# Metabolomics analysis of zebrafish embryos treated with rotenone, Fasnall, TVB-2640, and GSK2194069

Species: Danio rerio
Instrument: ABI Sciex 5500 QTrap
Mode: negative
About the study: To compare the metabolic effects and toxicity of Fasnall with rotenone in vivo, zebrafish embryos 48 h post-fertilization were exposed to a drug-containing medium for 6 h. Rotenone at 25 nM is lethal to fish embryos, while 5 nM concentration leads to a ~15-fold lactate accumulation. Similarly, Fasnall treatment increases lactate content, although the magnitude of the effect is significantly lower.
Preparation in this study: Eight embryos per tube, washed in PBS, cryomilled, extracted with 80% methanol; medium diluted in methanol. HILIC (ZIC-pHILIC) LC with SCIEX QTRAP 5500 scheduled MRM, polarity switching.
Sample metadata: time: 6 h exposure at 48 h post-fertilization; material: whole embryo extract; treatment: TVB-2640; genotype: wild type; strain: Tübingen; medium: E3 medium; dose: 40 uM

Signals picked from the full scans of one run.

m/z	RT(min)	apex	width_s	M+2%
227.202	0.39	1.6e3	9	-
78.960	1.28	4.1e2	7	-
255.230	1.34	2.5e5	15	-
269.249	1.34	5.9e4	15	-
253.217	1.34	2.6e4	18	-
227.202	1.44	6.3e4	16	-
143.108	1.47	1.5e5	11	-
88.052	2.80	2.3e4	10	-
73.030	2.83	1.2e5	6	-
87.009	2.87	4.5e5	10	-
71.014	2.90	4.7e3	10	-
62.033	3.17	1.2e6	18	-
59.014	3.21	2.9e5	75	-
44.998	3.51	9.7e5	123	-
147.045	3.74	1.2e6	18	-
78.960	3.88	2.2e2	18	-
59.015	4.10	3.4e4	75	-
78.960	4.42	2.3e3	12	-
78.960	4.50	2.2e3	7	-
408.011	4.89	3.2e2	15	-
78.960	4.91	3.1e2	12	-
78.960	5.38	2.7e3	7	-
120.012	5.43	2.4e4	7	-
408.011	5.43	1.5e3	15	-
78.960	5.46	2.2e3	8	-
99.009	5.57	9.1e2	8	-
78.960	5.90	1.1e3	6	-
272.900	5.93	2.0e4	13	-
99.009	5.93	1.7e3	8	-
78.960	5.96	1.5e3	6	-
78.960	6.03	9.4e2	19	-
102.056	6.20	1.4e6	12	-
128.035	6.20	2.8e5	12	-
408.011	6.20	4.8e2	10	-
78.960	6.23	1.1e3	16	-
79.957	6.36	8.9e5	14	-
87.009	6.43	3.2e3	18	-
88.040	6.49	4.9e5	14	-
115.004	6.49	1.2e5	14	-
73.033	6.62	3.5e4	14	-
99.009	6.62	5.3e3	14	-
115.004	6.66	2.6e4	6	-
272.900	6.92	4.1e2	14	-
115.004	6.99	1.1e4	12	-
120.012	7.02	4.0e4	8	-
120.012	7.02	1.4e4	16	-
71.014	7.16	1.3e5	12	-
74.007	7.16	2.9e3	18	-
78.960	7.16	4.1e2	10	-
71.014	7.23	2.3e5	12	-
115.004	7.26	7.3e5	12	-
78.960	7.26	5.3e2	14	-
115.004	7.33	7.3e5	18	-
79.957	7.40	3.1e3	10	-
408.011	7.40	1.4e2	14	-
71.014	7.50	4.1e4	12	-
120.012	7.63	5.9e3	8	-
99.009	7.96	7.5e2	15	-
71.014	8.44	4.3e3	18	-
111.009	8.54	3.1e6	21	-
173.009	8.54	2.6e5	39	-
87.009	8.74	1.7e3	54	-
